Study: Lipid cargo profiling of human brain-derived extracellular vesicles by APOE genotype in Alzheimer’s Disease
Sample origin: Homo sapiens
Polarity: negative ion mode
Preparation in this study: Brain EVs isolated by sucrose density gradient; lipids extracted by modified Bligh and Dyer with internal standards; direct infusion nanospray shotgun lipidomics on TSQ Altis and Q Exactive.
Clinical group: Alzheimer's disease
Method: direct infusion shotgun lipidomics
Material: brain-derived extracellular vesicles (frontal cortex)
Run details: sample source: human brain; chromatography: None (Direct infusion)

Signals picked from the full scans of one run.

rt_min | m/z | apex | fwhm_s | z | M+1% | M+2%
3.88 | 841.536 | 4.6e4 | 6 | - | - | -
3.88 | 648.391 | 4.4e4 | 3 | - | - | -
3.88 | 830.521 | 4.3e4 | 5 | - | - | -
3.88 | 854.521 | 3.8e4 | 6 | - | - | -
3.90 | 727.005 | 1.2e5 | 3 | - | - | -
3.90 | 859.534 | 1.0e5 | 3 | - | - | -
3.90 | 713.998 | 8.6e4 | 3 | 2 | 64 | -
3.90 | 826.560 | 5.1e4 | 10 | - | - | -
3.90 | 856.537 | 5.1e4 | 3 | - | - | -
3.90 | 835.569 | 5.0e4 | 6 | - | - | -
3.90 | 828.539 | 5.0e4 | 4 | - | - | -
3.90 | 729.384 | 4.0e4 | 4 | - | - | -
3.90 | 676.951 | 3.4e4 | 5 | - | - | -
3.91 | 696.374 | 4.5e4 | 4 | - | - | -
3.91 | 772.521 | 3.9e4 | 7 | - | - | -
3.91 | 587.319 | 3.7e4 | 6 | - | - | -
3.92 | 644.559 | 3.9e4 | 5 | - | - | -
3.94 | 910.466 | 4.4e4 | 4 | - | - | -
3.94 | 715.569 | 3.5e4 | 4 | - | - | -
3.94 | 697.611 | 3.5e4 | 3 | - | - | -
3.94 | 752.850 | 3.3e4 | 4 | - | - | -
3.97 | 627.532 | 6.0e4 | 5 | - | - | -
3.97 | 737.510 | 2.2e4 | 4 | - | - | -
3.98 | 601.461 | 3.1e4 | 4 | - | - | -
